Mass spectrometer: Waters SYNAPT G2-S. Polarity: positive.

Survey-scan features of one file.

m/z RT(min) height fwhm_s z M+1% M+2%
207.018 11.93 5.8e2 13 - - -
226.108 11.93 5.5e2 8 - - -
401.152 11.94 2.2e3 162 - - -
417.125 11.94 2.0e3 152 - - -
150.078 11.94 7.4e2 18 - - -
901.734 11.94 6.9e2 8 - - -
191.104 11.94 6.9e2 20 - - -
207.137 11.94 6.3e2 25 - - -
123.965 11.94 6.0e2 23 - - -
399.250 11.94 5.7e2 16 - - -
311.256 11.94 5.4e2 5 - - -
850.781 11.96 1.1e3 213 - - -
212.092 11.96 6.6e2 36 - - -
813.635 11.96 6.4e2 17 - - -
703.505 11.96 6.3e2 8 - - -
155.154 11.96 5.6e2 19 - - -
153.077 11.98 6.7e2 14 - - -
699.956 11.98 5.8e2 7 - - -
856.687 11.98 5.5e2 12 - - -
237.181 11.98 4.8e2 9 - - -
443.255 12.00 1.8e3 16 1 32 -
183.124 12.00 8.5e2 98 - - -
222.135 12.00 7.4e2 44 - - -
185.997 12.00 6.2e2 29 - - -
231.099 12.00 5.7e2 26 - - -
913.737 12.00 5.4e2 9 - - -
242.138 12.00 5.0e2 5 - - -
602.521 12.01 2.1e3 218 - - -
702.429 12.01 1.1e3 11 - - -
829.679 12.01 9.7e2 15 - - -
156.113 12.01 5.8e2 11 - - -
244.155 12.01 5.2e2 13 - - -
870.764 12.01 5.0e2 11 - - -
830.725 12.03 1.4e3 126 - - -
847.698 12.03 1.3e3 128 - - -
162.079 12.03 1.3e3 207 - - -
245.115 12.03 1.2e3 212 - - -
179.063 12.03 7.8e2 49 - - -
595.916 12.03 7.5e2 8 - - -
385.178 12.05 1.2e3 178 - - -
830.671 12.05 7.6e2 52 - - -
189.098 12.05 5.9e2 21 - - -
451.155 12.05 5.0e2 6 - - -
824.766 12.07 9.1e2 47 - - -
194.093 12.07 6.9e2 23 - - -
239.102 12.07 5.7e2 6 - - -
154.134 12.09 1.6e3 214 - - -
132.055 12.09 8.9e2 71 - - -
166.110 12.09 8.8e2 124 - - -
262.178 12.09 6.4e2 6 - - -
802.023 12.11 1.6e3 5 2 72 -
541.120 12.11 7.7e2 8 - - -
656.432 12.11 5.8e2 5 - - -
812.488 12.12 2.2e3 6 2 79 -
804.500 12.12 1.9e3 5 2 82 -
900.745 12.12 1.3e3 185 - - -
794.033 12.12 9.9e2 5 2 89 -
261.182 12.12 9.3e2 21 - - -
791.557 12.12 9.3e2 4 - - -
503.106 12.12 9.0e2 8 - - -
321.315 12.12 8.6e2 4 - - -
183.160 12.12 7.0e2 54 - - -
149.107 12.12 6.6e2 25 - - -
887.716 12.12 6.5e2 10 - - -
769.545 12.14 2.0e3 5 2 90 -
774.502 12.14 1.5e3 4 2 70 -
529.656 12.14 1.3e3 4 - - -
631.113 12.14 9.9e2 14 - - -
520.691 12.14 9.8e2 4 - - -
281.051 12.14 9.1e2 9 - - -
526.351 12.14 7.9e2 4 - - -
688.408 12.14 7.4e2 17 - - -
512.993 12.16 2.1e3 6 3 97 -
514.647 12.16 1.8e3 4 - - -
519.971 12.16 1.6e3 5 - - -
527.670 12.16 1.5e3 4 3 90 -
195.160 12.16 1.0e3 210 - - -
164.102 12.16 1.0e3 18 - - -
355.069 12.16 7.2e2 23 - - -
174.078 12.18 1.8e3 209 - - -
491.341 12.18 9.3e2 5 - - -
499.971 12.19 2.1e3 6 - - -
505.295 12.19 1.9e3 6 - - -
717.008 12.19 1.9e3 6 2 83 -
498.319 12.19 1.7e3 5 3 91 -
492.993 12.19 1.3e3 5 - - -
727.471 12.19 1.2e3 6 - - -
254.115 12.19 8.6e2 205 - - -
168.113 12.19 8.3e2 212 - - -
485.296 12.22 1.6e3 6 - - -
697.472 12.22 1.4e3 5 2 98 -
509.455 12.22 9.2e2 213 - - -
187.126 12.22 6.9e2 44 - - -
705.460 12.24 2.0e3 7 - - -
683.446 12.25 2.3e3 5 - - -
675.457 12.25 1.9e3 5 2 81 -
653.445 12.27 2.2e3 6 2 77 -
389.094 12.27 1.6e3 156 - - -
204.088 12.29 6.9e2 8 - - -
177.096 12.29 6.4e2 4 - - -
631.432 12.31 2.3e3 7 2 78 -
617.406 12.32 2.4e3 6 - - -
609.418 12.32 2.2e3 6 2 72 -
820.672 12.32 7.5e2 110 - - -
830.670 12.32 6.0e2 8 - - -
222.171 12.34 9.9e2 209 - - -
139.050 12.34 8.0e2 51 - - -
595.392 12.37 2.2e3 6 - - -
1189.777 12.37 2.0e3 6 1 59 -
587.406 12.37 1.9e3 5 2 60 -
194.103 12.37 1.0e3 213 - - -
143.959 12.37 8.2e2 38 - - -
562.915 12.38 1.9e3 7 - - -
1145.753 12.38 1.7e3 6 1 81 -
573.380 12.38 1.5e3 4 - - -
346.130 12.38 7.7e2 4 - - -
425.323 12.38 7.3e2 6 - - -
127.148 12.40 1.9e3 11 - - -
138.980 12.40 8.4e2 62 - - -
554.371 12.42 2.5e3 5 2 60 -
275.164 12.42 2.0e3 10 - - -
1101.726 12.42 1.5e3 5 - - -
540.902 12.42 1.3e3 4 - - -
551.367 12.42 1.2e3 4 - - -
543.379 12.42 8.8e2 4 - - -
139.087 12.42 7.1e2 11 - - -
207.136 12.42 6.5e2 11 - - -
540.344 12.45 2.6e3 7 2 53 -
537.867 12.45 2.5e3 7 2 52 -
529.880 12.45 2.3e3 7 2 71 -
548.332 12.45 1.7e3 8 2 61 -
527.402 12.45 1.5e3 4 - - -
532.358 12.45 1.4e3 4 - - -
1057.699 12.45 1.1e3 4 - - -
518.331 12.47 1.2e3 6 - - -
507.867 12.47 1.1e3 5 - - -
841.668 12.47 1.0e3 50 - - -
521.456 12.47 6.5e2 98 - - -
644.381 12.47 5.4e2 10 - - -
121.076 12.49 1.3e3 211 - - -
210.171 12.49 7.5e2 96 - - -
204.088 12.49 6.8e2 97 - - -
262.178 12.49 6.5e2 9 - - -
273.167 12.49 6.0e2 9 - - -
171.099 12.51 7.2e2 93 - - -
154.990 12.51 6.8e2 9 - - -
233.114 12.51 6.4e2 96 - - -
710.422 12.51 5.8e2 15 - - -
209.103 12.53 8.6e2 154 - - -
189.098 12.53 6.8e2 91 - - -
137.091 12.55 1.1e3 30 - - -
136.075 12.55 9.7e2 105 - - -
810.752 12.55 6.5e2 98 - - -
886.730 12.56 1.2e3 145 - - -
901.739 12.56 7.6e2 34 - - -
789.632 12.56 5.7e2 8 - - -
851.786 12.56 5.4e2 17 - - -
207.160 12.58 9.2e2 105 - - -
824.764 12.58 7.7e2 74 - - -
495.440 12.58 5.8e2 24 - - -
858.757 12.60 8.2e2 34 - - -
580.536 12.60 8.0e2 105 - - -
277.104 12.60 7.3e2 94 - - -
271.165 12.60 5.7e2 7 - - -
644.328 12.60 5.3e2 9 - - -
816.654 12.62 8.4e2 14 - - -
155.154 12.62 6.0e2 10 - - -
185.082 12.62 5.2e2 9 - - -
703.428 12.63 8.9e2 19 - - -
414.270 12.63 6.4e2 11 - - -
124.051 12.63 6.0e2 18 - - -
228.232 12.63 5.9e2 8 - - -
234.136 12.63 5.8e2 17 - - -
622.369 12.63 5.5e2 12 - - -
335.125 12.66 5.6e2 20 - - -
146.071 12.68 1.4e3 212 - - -
595.918 12.69 9.4e2 84 - - -
286.178 12.69 5.4e2 11 - - -
817.713 12.69 4.9e2 8 - - -
606.553 12.71 6.4e2 9 - - -
589.518 12.71 5.4e2 16 - - -
189.089 12.71 5.4e2 16 - - -
113.108 12.73 6.3e2 79 - - -
885.782 12.73 6.0e2 42 - - -
281.099 12.73 5.3e2 16 - - -
618.433 12.75 8.4e2 45 - - -
226.107 12.75 5.5e2 14 - - -
137.072 12.75 5.4e2 14 - - -
913.728 12.75 4.9e2 9 - - -
311.256 12.75 4.9e2 9 - - -
716.954 12.76 1.0e3 7 - - -
201.089 12.76 7.4e2 82 - - -
253.118 12.76 6.5e2 21 - - -
677.943 12.76 6.3e2 41 - - -
644.332 12.76 5.3e2 8 - - -
874.735 12.78 1.0e3 19 - - -
201.112 12.78 1.0e3 208 - - -
553.369 12.78 7.9e2 14 - - -
154.990 12.78 6.2e2 58 - - -
187.126 12.78 5.8e2 17 - - -
